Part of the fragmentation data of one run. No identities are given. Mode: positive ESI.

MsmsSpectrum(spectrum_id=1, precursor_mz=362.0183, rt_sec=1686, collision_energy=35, mz=[320.855,344.299,343.659,315.843,333.306,325.973,290.086,346.137,287.060,318.166,180.196,317.178,342.163,232.994], intensity=[100.0,89.2,71.7,58.6,45.3,38.6,36.0,24.2,21.8,20.8,18.3,17.4,15.7,14.2])

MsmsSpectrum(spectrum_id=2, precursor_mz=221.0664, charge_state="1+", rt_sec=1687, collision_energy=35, mz=[177.071,175.071,193.126,147.065,213.781,205.087,114.155,144.040,149.169,200.090,210.986,194.863,164.978,179.166], intensity=[100.0,38.9,37.3,26.5,23.2,22.6,21.5,18.2,9.3,9.0,6.5,5.8,5.5,5.2])

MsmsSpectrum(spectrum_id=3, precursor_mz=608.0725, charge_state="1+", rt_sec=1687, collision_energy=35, mz=[589.842,395.220,348.137,396.313,441.932,470.138,363.198,430.146,478.033,575.632,413.101,448.221,591.694,592.387], intensity=[100.0,90.6,24.6,20.5,17.2,10.9,9.1,6.6,5.3,5.2,3.9,3.7,3.5,3.1])

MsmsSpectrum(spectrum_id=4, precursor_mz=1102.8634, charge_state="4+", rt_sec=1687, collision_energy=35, mz=[1369.661,1282.910,1172.802,1412.244,1240.150,1190.540,1331.860,1137.829,1058.292,1077.173,1166.878,980.474,1196.611,1234.060], intensity=[100.0,97.1,60.5,53.6,48.7,47.9,47.2,44.9,42.2,34.2,28.9,24.5,23.9,21.9])

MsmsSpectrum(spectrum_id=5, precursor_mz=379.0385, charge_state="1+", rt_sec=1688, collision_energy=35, mz=[310.989,310.003], intensity=[100.0,30.7])

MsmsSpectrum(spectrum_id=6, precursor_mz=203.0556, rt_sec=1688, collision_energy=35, mz=[175.010,184.963,145.072,113.127,159.119,118.970,141.055,193.908,121.146,186.010,146.988,160.928,131.067,187.109], intensity=[100.0,50.6,44.8,36.0,28.9,27.1,20.3,19.7,17.6,17.4,12.5,11.7,9.3,8.8])

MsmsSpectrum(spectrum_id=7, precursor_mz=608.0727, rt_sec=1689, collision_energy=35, mz=[395.211,589.854,396.255,348.153,441.957,470.071,363.336,477.884,576.104,560.906,575.473,426.914,591.907,430.107], intensity=[100.0,91.0,22.1,21.2,15.4,9.8,9.8,5.5,4.9,4.5,4.4,3.9,3.3,3.3])

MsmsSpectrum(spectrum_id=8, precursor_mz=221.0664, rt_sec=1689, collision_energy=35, mz=[177.082,175.008,193.020,203.170,147.123,205.065,114.116,195.080,144.031,165.065,179.876,212.257,178.927,200.052], intensity=[100.0,50.6,37.8,30.5,26.9,19.0,13.2,10.9,10.4,8.8,8.1,7.7,6.1,5.5])

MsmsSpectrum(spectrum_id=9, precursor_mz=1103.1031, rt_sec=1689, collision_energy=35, mz=[1057.831,971.147,1020.250,980.410,822.461,665.369,666.454,893.452,1076.909,981.450,823.201,1084.623,691.392,563.452], intensity=[100.0,82.3,82.1,79.3,61.6,61.4,55.5,52.3,46.1,42.6,41.6,40.2,33.0,32.3])

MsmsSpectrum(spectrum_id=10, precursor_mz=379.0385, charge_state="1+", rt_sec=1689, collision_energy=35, mz=[310.967,309.972], intensity=[100.0,32.3])

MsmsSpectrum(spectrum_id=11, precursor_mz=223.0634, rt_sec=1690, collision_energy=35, mz=[207.044,209.041], intensity=[100.0,7.1])

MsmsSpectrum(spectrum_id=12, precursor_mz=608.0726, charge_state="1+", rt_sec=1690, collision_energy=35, mz=[589.827,395.218,442.052,396.229,348.122,477.939,592.065,469.973,478.897,363.197,577.085,560.821,219.139,426.902], intensity=[100.0,70.0,17.0,15.1,14.6,6.7,6.1,5.2,5.1,4.7,3.3,3.1,3.0,2.7])

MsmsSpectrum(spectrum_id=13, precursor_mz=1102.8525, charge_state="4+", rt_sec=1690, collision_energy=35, mz=[1369.632,1282.881,1412.455,1240.185,1190.519,1172.815,1137.771,1331.933,1058.340,980.465,1196.395,1077.025,823.335,1020.402], intensity=[100.0,97.7,76.8,69.0,66.2,62.7,56.9,52.3,41.3,37.5,32.9,26.0,25.9,25.1])

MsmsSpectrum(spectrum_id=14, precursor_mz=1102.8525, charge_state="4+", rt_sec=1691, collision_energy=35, mz=[666.354,1369.245,1190.136,665.242,1282.521,1331.599,1411.783,1084.667,1137.304,1239.820,1233.833,1057.658,1172.276,648.295], intensity=[100.0,58.7,57.7,53.0,40.3,37.3,37.0,33.9,32.5,31.0,30.6,28.5,26.9,23.5])

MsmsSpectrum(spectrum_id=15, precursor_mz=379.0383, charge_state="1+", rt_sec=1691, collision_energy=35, mz=[310.973,309.970], intensity=[100.0,33.7])

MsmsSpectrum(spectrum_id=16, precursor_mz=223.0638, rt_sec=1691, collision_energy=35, mz=[206.997,209.031], intensity=[100.0,7.0])

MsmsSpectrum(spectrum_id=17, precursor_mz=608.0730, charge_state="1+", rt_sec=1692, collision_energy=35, mz=[589.872,395.260,348.078,396.301,442.015,477.981,478.988,486.103,575.498,470.040,219.113,413.084,363.230,427.002], intensity=[100.0,30.5,13.4,8.2,7.0,6.7,5.5,3.0,3.0,3.0,2.8,2.7,2.3,2.2])

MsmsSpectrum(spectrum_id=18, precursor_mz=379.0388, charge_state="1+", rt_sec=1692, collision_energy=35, mz=[310.960,309.982], intensity=[100.0,30.7])

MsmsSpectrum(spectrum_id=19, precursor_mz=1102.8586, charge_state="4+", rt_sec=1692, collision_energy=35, mz=[666.273,1282.512,665.327,1411.966,1369.311,1084.616,1190.219,1020.051,1057.805,1233.942,822.830,1077.047,1240.056,1172.523], intensity=[100.0,76.4,66.7,65.9,64.8,58.0,55.9,54.0,52.2,50.1,48.8,46.3,45.9,45.1])

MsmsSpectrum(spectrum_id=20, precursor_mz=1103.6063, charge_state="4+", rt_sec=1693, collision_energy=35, mz=[1283.253,1369.853,1173.088,1412.453,1190.766,1137.885,1058.430,1240.757,1240.059,1077.022,1332.571,980.483,1413.064,1331.903], intensity=[100.0,91.4,67.3,52.9,49.5,46.4,35.5,29.7,27.4,27.1,27.0,24.5,24.4,22.9])

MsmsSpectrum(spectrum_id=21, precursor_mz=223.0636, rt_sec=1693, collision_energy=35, mz=[207.035,209.050], intensity=[100.0,6.8])

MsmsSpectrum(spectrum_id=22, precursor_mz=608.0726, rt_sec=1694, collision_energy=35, mz=[589.869,395.231,348.091,441.900,396.203,478.917,477.983,485.939,592.131,363.322,469.987,517.975,576.113,427.043], intensity=[100.0,55.2,15.7,12.6,12.5,10.6,7.2,5.4,4.9,4.9,4.4,3.6,3.5,3.4])

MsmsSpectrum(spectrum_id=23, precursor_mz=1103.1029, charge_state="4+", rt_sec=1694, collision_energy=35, mz=[1369.397,1282.659,1172.666,1331.747,1190.409,1412.096,1057.703,1137.628,1240.019,1233.988,980.436,666.212,1020.183,1076.835], intensity=[100.0,73.8,71.1,67.3,55.9,51.0,48.2,42.8,40.5,38.1,31.4,27.7,27.0,25.1])

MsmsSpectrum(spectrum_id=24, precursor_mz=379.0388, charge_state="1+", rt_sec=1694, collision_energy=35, mz=[310.961,309.994], intensity=[100.0,32.9])

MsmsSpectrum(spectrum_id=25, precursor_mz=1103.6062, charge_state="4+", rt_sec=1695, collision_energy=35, mz=[1283.165,1370.014,1412.746,1137.944,1172.971,1240.524,1190.630,1058.070,1196.797,1077.413,1234.834,980.476,981.529,1166.941], intensity=[100.0,91.7,77.4,65.1,64.2,59.6,44.3,44.3,34.2,31.4,24.9,24.1,23.0,22.1])

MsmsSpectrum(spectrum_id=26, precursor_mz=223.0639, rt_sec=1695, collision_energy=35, mz=[207.060,209.070], intensity=[100.0,7.5])

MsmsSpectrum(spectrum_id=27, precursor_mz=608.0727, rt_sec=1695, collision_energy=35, mz=[589.949,395.249,441.908,396.258,479.051,348.148,478.202,363.314,589.282,518.047,426.956,485.960,251.130,576.108], intensity=[100.0,76.9,16.6,15.7,15.0,12.9,9.4,8.1,7.6,5.8,5.1,5.0,4.2,4.0])

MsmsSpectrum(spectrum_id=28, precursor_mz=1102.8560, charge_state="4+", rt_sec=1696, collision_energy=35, mz=[1369.583,1057.860,1282.767,1234.209,1077.048,1331.947,1240.154,1172.855,1137.730,1412.541,980.505,1190.527,1196.365,666.256], intensity=[100.0,74.8,72.9,49.7,46.8,43.3,40.7,36.2,34.1,32.1,30.4,24.3,20.8,20.1])

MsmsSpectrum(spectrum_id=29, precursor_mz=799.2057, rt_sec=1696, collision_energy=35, mz=[287.137,636.682,767.887,633.278,777.171,737.063,708.794,753.183,780.211,351.051,576.816,752.235,564.531,637.313], intensity=[100.0,20.3,15.2,10.6,10.6,7.8,7.3,6.6,6.2,5.7,5.2,4.9,4.9,4.0])

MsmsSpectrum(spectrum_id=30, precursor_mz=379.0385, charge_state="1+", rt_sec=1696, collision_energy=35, mz=[310.965,309.979], intensity=[100.0,31.2])

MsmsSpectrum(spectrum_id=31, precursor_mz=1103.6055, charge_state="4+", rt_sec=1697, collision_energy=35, mz=[1283.189,1412.689,1370.129,1172.997,1190.824,1332.265,1240.372,1137.880,1058.280,1196.708,1369.499,1077.432,980.485,1020.365], intensity=[100.0,75.4,67.3,63.8,52.2,50.3,49.9,44.3,38.8,30.5,28.4,26.5,24.8,20.6])

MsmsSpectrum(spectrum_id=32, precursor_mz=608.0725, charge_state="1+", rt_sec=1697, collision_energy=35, mz=[395.198,590.064,396.239,442.024,478.831,348.293,589.385,591.842,518.040,560.994,363.279,477.887,486.010,388.881], intensity=[100.0,69.4,23.8,22.7,13.9,11.1,9.5,9.4,8.2,7.0,5.6,4.7,4.7,3.8])

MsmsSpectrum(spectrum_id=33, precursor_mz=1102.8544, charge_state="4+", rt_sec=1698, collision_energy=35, mz=[1282.672,1369.420,1412.123,1137.645,1190.284,1331.690,1240.070,1172.554,1057.766,1233.946,980.523,1020.212,666.297,1076.650], intensity=[100.0,62.4,56.6,52.2,49.9,47.1,44.8,39.2,38.5,33.0,29.0,28.7,21.5,17.2])

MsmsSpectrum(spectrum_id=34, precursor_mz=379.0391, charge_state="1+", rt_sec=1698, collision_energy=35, mz=[310.987,310.005], intensity=[100.0,34.0])

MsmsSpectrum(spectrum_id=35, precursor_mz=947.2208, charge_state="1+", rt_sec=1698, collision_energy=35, mz=[463.015,770.920,287.151,903.244,844.937,885.097,734.431,544.887,869.725,515.121,571.060,924.087,485.112,925.622], intensity=[100.0,87.1,74.6,63.3,60.4,50.2,36.1,33.4,30.9,28.8,28.4,21.3,20.1,20.0])

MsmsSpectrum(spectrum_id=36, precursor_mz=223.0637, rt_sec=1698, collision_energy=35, mz=[207.053,208.963], intensity=[100.0,7.5])

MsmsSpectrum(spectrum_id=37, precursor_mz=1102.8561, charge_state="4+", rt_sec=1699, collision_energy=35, mz=[1282.936,1369.687,1412.352,1332.170,1190.756,1240.176,1058.269,1137.788,1172.576,1076.882,1234.420,1020.252,1173.242,1166.935], intensity=[100.0,95.9,66.8,65.7,56.0,42.8,38.8,35.7,35.1,31.7,27.3,26.3,25.9,23.7])

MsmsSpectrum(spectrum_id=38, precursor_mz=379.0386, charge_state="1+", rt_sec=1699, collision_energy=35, mz=[311.013,310.122], intensity=[100.0,41.4])

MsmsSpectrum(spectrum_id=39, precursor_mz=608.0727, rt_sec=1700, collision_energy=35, mz=[395.162,396.199,589.889,441.934,478.893,363.343,348.137,591.587,448.259,426.910,575.305,486.001,561.182,219.180], intensity=[100.0,27.1,26.2,12.1,8.2,7.6,5.7,4.6,4.5,4.1,3.8,3.5,3.2,2.7])

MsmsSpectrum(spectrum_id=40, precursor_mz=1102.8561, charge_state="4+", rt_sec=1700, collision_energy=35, mz=[666.245,665.224,1057.823,1137.427,1369.526,1412.133,1282.495,1084.669,1172.417,980.432,648.460,1331.559,1190.209,647.301], intensity=[100.0,75.5,52.6,49.5,46.4,43.6,42.4,41.5,40.1,32.7,32.0,31.4,29.9,24.9])

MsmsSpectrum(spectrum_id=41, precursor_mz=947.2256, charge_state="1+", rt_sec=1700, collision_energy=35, mz=[287.214,463.021,915.293,700.586,898.493,892.445,837.224,791.426,928.233,735.116,832.315,831.594,802.878,741.346], intensity=[100.0,66.5,64.2,49.7,47.1,45.1,37.7,36.1,31.5,28.6,28.4,27.5,26.9,24.7])

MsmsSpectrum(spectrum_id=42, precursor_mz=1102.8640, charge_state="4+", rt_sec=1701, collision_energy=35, mz=[1282.898,1369.727,1412.348,1172.965,1058.059,1240.114,1331.933,1076.982,1190.460,1137.771,1234.068,1166.841,980.492,1020.463], intensity=[100.0,88.5,87.8,55.5,53.5,49.0,46.7,46.0,45.6,44.2,34.0,27.7,22.0,20.6])

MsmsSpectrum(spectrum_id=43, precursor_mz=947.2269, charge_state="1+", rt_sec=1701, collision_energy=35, mz=[784.405,797.918,462.968,915.331,918.070,485.290,853.518,811.400,857.412,863.962,761.302,876.271,571.124,577.371], intensity=[100.0,79.8,76.0,70.8,69.0,60.6,52.4,47.3,43.7,33.9,32.0,30.9,30.3,29.0])

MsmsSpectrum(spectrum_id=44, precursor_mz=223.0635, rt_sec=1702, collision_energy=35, mz=[207.012,209.025], intensity=[100.0,7.3])

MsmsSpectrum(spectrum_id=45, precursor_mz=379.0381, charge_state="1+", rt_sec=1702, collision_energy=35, mz=[311.016,310.031], intensity=[100.0,33.7])

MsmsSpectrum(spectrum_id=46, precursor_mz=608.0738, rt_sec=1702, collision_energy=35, mz=[395.209,589.851,396.252,442.061,478.856,363.291,591.955,348.100,426.974,575.179,485.969,561.115,533.137,590.957], intensity=[100.0,35.2,23.5,16.3,11.1,7.7,7.4,6.5,4.4,3.8,3.7,3.3,3.3,3.1])

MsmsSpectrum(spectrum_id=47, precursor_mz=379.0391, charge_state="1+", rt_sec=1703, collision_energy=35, mz=[310.946,309.991], intensity=[100.0,34.2])

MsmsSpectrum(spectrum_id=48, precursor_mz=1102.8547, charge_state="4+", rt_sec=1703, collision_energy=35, mz=[1282.942,1369.667,1412.395,1058.127,1331.963,1240.222,1190.529,1172.734,1137.776,1077.134,1234.425,1020.459,980.479,1196.600], intensity=[100.0,73.8,68.8,58.5,56.1,54.6,53.0,48.8,37.7,34.1,32.5,24.6,23.6,23.0])

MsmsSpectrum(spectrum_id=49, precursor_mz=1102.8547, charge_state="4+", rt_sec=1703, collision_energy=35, mz=[1369.289,666.352,1282.624,1412.186,1190.037,1057.856,1331.619,665.324,1044.362,822.639,1239.968,1172.611,1233.707,980.444], intensity=[100.0,82.9,82.0,70.0,58.5,54.1,42.7,41.0,36.0,35.5,34.8,32.7,30.9,29.7])

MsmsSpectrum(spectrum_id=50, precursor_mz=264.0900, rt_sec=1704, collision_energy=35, mz=[249.011,235.905,246.162,255.004,251.022,220.083,218.101,245.082], intensity=[100.0,10.5,6.6,3.3,3.3,3.1,2.5,2.1])

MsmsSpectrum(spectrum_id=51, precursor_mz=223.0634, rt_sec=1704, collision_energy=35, mz=[207.045,209.032], intensity=[100.0,7.5])

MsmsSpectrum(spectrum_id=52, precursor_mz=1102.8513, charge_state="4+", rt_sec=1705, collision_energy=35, mz=[1282.719,1412.106,1369.405,1172.577,1057.834,1240.138,1190.377,1331.656,1076.858,1137.502,980.479,666.380,1234.290,1020.221], intensity=[100.0,99.9,90.1,60.3,58.2,56.4,55.0,54.8,52.0,48.9,39.9,35.6,29.9,26.1])

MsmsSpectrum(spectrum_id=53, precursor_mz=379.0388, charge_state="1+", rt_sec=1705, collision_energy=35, mz=[310.988,309.995], intensity=[100.0,30.7])

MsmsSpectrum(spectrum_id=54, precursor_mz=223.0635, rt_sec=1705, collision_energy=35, mz=[207.052,209.078], intensity=[100.0,7.2])

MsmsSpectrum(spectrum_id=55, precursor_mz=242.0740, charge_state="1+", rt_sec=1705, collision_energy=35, mz=[201.017,224.129,214.099,232.992,206.081,203.951,210.134,185.161,204.924,87.994,195.971,201.868,160.190,212.155], intensity=[100.0,68.3,39.9,37.2,27.9,25.4,14.0,12.7,11.6,11.0,10.7,10.2,8.5,8.4])

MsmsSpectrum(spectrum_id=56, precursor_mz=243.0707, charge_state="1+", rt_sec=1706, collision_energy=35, mz=[225.072,202.057,235.267,199.139,233.987,185.158,199.770,135.165,218.926,172.204,231.088,179.155,212.872,186.078], intensity=[100.0,20.2,17.4,12.6,9.2,8.8,8.5,7.9,7.5,6.9,6.9,6.7,6.2,5.9])

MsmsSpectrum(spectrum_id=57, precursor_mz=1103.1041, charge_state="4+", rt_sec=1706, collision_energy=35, mz=[1369.490,1057.966,1412.299,1282.789,1172.654,1239.928,1190.372,1331.833,1020.260,1196.297,666.404,1233.897,980.534,1166.624], intensity=[100.0,85.8,75.9,70.9,60.8,54.9,43.4,42.5,35.7,29.7,29.2,27.3,25.7,24.8])

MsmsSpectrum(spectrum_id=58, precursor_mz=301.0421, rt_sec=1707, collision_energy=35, mz=[210.921,137.020,179.017,236.880,210.251,147.028,259.868,163.127,283.244,255.129,285.112,282.282,236.213,243.154], intensity=[100.0,44.6,30.8,26.1,21.7,19.7,14.4,7.2,6.6,6.5,6.1,5.8,4.7,4.5])

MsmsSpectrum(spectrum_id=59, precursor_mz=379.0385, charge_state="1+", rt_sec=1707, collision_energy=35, mz=[310.961,309.978], intensity=[100.0,35.5])

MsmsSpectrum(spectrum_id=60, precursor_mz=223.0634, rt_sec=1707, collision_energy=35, mz=[207.058,209.105], intensity=[100.0,6.5])

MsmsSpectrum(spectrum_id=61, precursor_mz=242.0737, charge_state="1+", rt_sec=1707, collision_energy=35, mz=[220.852,200.909,224.160,232.968,199.150,197.992,204.005,214.104,169.065,211.222,213.038,170.955,227.913,223.136], intensity=[100.0,95.9,67.4,56.6,48.1,33.6,31.2,30.2,27.8,23.2,11.0,10.9,9.9,9.2])

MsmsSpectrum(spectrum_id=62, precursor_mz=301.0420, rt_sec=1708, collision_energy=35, mz=[210.792,137.048,236.770,178.925,147.080,283.191,210.069,285.086,259.975,163.034,113.038,243.118,119.033], intensity=[100.0,42.8,31.0,23.6,18.9,7.6,6.5,5.0,4.8,4.8,4.3,4.1,2.0])

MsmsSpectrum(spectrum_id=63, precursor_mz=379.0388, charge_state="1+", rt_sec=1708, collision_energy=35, mz=[311.009,310.002], intensity=[100.0,30.0])

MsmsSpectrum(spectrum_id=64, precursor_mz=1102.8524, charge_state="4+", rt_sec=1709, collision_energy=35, mz=[1283.132,1369.838,1412.612,1190.661,1137.863,1234.347,1240.667,1332.570,1173.356,1058.000,1077.309,1172.701,980.484,1331.928], intensity=[100.0,97.7,60.5,50.1,45.6,41.7,35.7,31.7,28.3,25.4,25.2,19.9,19.5,18.8])

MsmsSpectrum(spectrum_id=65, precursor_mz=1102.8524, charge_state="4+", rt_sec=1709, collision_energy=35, mz=[666.346,665.219,1282.519,1369.381,1190.136,1412.059,1084.584,1233.825,1331.629,1239.792,1020.135,1057.854,1137.444,1076.915], intensity=[100.0,86.3,63.4,58.3,54.4,48.3,47.6,43.9,43.5,39.0,38.2,36.4,34.9,34.7])

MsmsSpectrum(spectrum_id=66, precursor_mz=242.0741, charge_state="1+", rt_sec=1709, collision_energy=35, mz=[201.036,214.158,206.127,224.168,198.019,225.095,157.125,148.997,102.068,204.048,158.075,192.074,200.093,179.992], intensity=[100.0,64.0,31.7,30.3,24.9,21.7,20.5,18.8,15.2,15.0,12.5,12.1,10.9,9.8])

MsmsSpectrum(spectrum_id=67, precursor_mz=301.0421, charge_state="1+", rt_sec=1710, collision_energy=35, mz=[210.942,137.006,236.815,179.032,146.953,163.093,236.187,283.255,113.089], intensity=[100.0,45.3,28.3,25.5,19.1,5.4,4.4,2.5,2.3])

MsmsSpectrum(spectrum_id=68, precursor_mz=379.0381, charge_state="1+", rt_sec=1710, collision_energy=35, mz=[310.979,309.985], intensity=[100.0,32.1])

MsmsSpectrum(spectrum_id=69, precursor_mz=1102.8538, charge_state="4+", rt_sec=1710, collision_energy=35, mz=[1369.607,1283.023,1240.125,1332.000,1412.382,1137.668,1190.554,1172.881,1196.323,980.428,1058.374,1057.747,1077.088,822.598], intensity=[100.0,95.5,85.7,78.2,73.3,62.3,59.1,58.0,37.0,32.0,31.5,31.3,30.5,27.7])

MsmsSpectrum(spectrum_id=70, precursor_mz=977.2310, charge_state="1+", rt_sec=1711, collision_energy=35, mz=[959.199,463.102,893.430,919.331,958.399,940.304,694.104,920.954,931.029,869.738,737.502,946.875,693.367,709.834], intensity=[100.0,71.6,65.9,58.4,42.0,40.9,30.6,25.6,24.4,24.0,23.3,21.5,21.1,20.8])

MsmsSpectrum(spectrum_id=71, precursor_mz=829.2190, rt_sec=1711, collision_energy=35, mz=[287.160,578.481,666.533,739.055,583.482,812.896,573.653,788.137,667.150,811.234,631.927,543.012,767.408,661.540], intensity=[100.0,23.5,22.4,21.2,20.0,18.5,17.6,14.3,13.6,13.0,12.9,12.7,11.6,10.7])

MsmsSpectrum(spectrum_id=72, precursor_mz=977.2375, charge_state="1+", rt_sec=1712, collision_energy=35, mz=[917.066,955.547,940.631,463.121,741.635,958.616,514.985,782.967,724.202,559.463,900.571,814.577,951.166,582.411], intensity=[100.0,85.3,71.8,68.8,61.9,52.4,51.2,49.2,40.2,32.8,31.4,31.1,21.4,19.0])

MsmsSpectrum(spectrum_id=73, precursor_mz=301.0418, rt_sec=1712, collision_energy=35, mz=[210.915,137.121,259.931,236.800,243.150,179.025,147.068,283.205,254.946,163.046,284.925,273.163,257.010,292.112], intensity=[100.0,40.1,29.1,28.8,16.7,16.2,14.6,11.3,10.5,10.1,9.9,9.0,8.2,7.6])

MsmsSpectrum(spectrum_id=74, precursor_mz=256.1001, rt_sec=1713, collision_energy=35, mz=[166.075,130.140,237.972,239.101], intensity=[100.0,10.5,6.1,3.9])

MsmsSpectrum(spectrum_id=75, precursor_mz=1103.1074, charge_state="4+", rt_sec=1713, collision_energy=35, mz=[1369.516,1282.605,1412.167,1190.314,1137.587,1057.923,1239.870,1172.593,1331.586,666.343,1020.176,665.299,1077.069,980.467], intensity=[100.0,86.7,72.4,70.9,62.9,52.4,52.0,51.4,50.7,48.7,37.5,36.6,34.8,30.1])

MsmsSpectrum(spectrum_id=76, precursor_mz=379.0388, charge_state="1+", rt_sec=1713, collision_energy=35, mz=[310.984,310.001], intensity=[100.0,29.7])

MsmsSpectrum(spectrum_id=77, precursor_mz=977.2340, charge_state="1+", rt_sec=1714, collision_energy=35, mz=[920.290,463.152,598.347,942.851,738.881,852.899,889.219,900.430,698.725,868.428,789.452,960.657,941.856,940.813], intensity=[100.0,75.7,56.5,40.4,39.3,36.2,35.7,35.4,32.9,29.2,28.8,28.3,25.8,25.1])

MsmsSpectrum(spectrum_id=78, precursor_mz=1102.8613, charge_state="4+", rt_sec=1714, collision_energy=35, mz=[1369.554,1282.768,1172.636,1331.725,1137.554,666.378,1411.998,1190.240,1239.922,1076.991,665.325,1057.799,980.389,1020.126], intensity=[100.0,81.6,78.3,63.1,62.2,59.4,54.1,48.5,45.3,31.0,28.8,26.2,24.5,19.5])

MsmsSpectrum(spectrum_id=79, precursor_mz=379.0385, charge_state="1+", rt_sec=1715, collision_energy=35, mz=[310.964,310.006], intensity=[100.0,32.6])

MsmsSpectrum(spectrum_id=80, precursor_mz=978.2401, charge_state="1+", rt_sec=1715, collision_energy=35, mz=[811.894,371.021,944.864,464.333,889.080,712.252,801.879,816.199,925.813,761.074,738.106,463.322,915.265,566.844], intensity=[100.0,97.3,77.1,74.2,68.0,67.4,59.5,59.4,58.4,58.2,56.3,53.6,46.1,42.1])

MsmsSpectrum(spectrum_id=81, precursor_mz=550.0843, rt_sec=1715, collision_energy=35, mz=[517.889,412.992,348.119,477.957,219.131,443.892,388.946,452.975,348.953,420.941,202.145,459.867], intensity=[100.0,62.6,42.0,37.1,14.2,8.5,6.3,5.2,4.3,4.1,2.3,2.0])

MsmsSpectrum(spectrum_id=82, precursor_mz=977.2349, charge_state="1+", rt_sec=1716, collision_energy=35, mz=[927.320,915.998,510.119,959.263,885.605,941.008,766.675,865.153,698.723,880.057,917.224,889.292,606.756,861.016], intensity=[100.0,71.2,70.1,56.1,54.5,52.6,51.8,50.9,50.1,47.5,46.0,43.5,43.1,42.8])

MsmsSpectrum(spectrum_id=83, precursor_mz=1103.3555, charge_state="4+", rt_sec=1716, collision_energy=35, mz=[1369.666,1282.859,1172.789,1190.378,1412.491,1058.002,1234.025,1240.104,1331.811,1137.981,1076.967,980.445,1020.188,1196.389], intensity=[100.0,71.2,58.6,53.9,49.9,45.9,40.4,36.1,35.8,35.2,31.4,24.3,24.2,20.3])

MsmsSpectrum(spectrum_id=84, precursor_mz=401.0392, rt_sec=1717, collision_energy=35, mz=[384.991,386.197,383.209,313.082,325.396,383.931,343.415,354.317,379.867,379.067,310.817,306.933,355.186,359.675], intensity=[100.0,25.0,15.2,12.2,5.9,5.6,5.1,4.9,4.8,4.1,4.0,3.3,3.1,3.0])

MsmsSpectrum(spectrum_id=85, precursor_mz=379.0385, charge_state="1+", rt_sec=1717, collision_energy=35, mz=[310.970,310.004], intensity=[100.0,31.8])

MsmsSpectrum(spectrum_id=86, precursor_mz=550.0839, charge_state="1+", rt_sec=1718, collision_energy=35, mz=[517.957,413.054,348.133,477.944,219.064,388.958,444.015,453.040,348.987,420.847,179.128], intensity=[100.0,62.6,43.7,38.3,14.9,8.3,6.6,5.2,4.1,3.7,2.2])

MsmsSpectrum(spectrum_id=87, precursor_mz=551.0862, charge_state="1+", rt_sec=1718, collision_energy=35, mz=[517.938,413.051,348.135,477.896,518.934,219.091,414.050,349.122,388.928,479.082,443.956,420.926,453.022,202.178], intensity=[100.0,52.8,35.7,31.9,22.0,14.0,13.3,7.7,7.1,6.1,5.2,4.2,2.9,2.1])

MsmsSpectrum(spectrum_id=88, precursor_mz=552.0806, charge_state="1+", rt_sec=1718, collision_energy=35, mz=[519.989,518.981,415.028,348.083,413.041,480.013,414.062,349.132,478.980,219.137,350.077,518.211,478.047,445.970], intensity=[100.0,56.2,45.1,40.1,37.4,37.0,34.3,24.8,20.8,19.1,14.5,7.7,7.6,7.0])

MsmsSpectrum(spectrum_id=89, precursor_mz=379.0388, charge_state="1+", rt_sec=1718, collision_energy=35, mz=[310.988,309.996], intensity=[100.0,31.4])

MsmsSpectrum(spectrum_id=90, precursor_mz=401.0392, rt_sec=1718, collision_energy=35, mz=[385.077,386.238,313.055,382.330,326.985,352.990,383.069,311.985,381.158,341.112,251.229,392.434,391.686,373.284], intensity=[100.0,19.1,12.7,10.7,6.4,5.3,4.6,4.4,3.9,3.5,2.9,2.6,2.4,2.4])

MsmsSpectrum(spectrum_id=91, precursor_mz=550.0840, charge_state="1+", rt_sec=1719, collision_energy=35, mz=[517.872,412.995,348.144,477.913,219.139,388.908,444.068,453.052,348.957,420.961], intensity=[100.0,63.6,39.6,36.6,14.6,8.0,6.2,4.5,4.1,2.3])

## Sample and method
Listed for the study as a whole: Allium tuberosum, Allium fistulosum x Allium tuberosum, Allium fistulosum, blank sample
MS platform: LTQ-FT (Thermo Fisher Scientific)
Sample: tissue: leaf; cultivar: Nissatonegi; organism: Allium fistulosum
Study: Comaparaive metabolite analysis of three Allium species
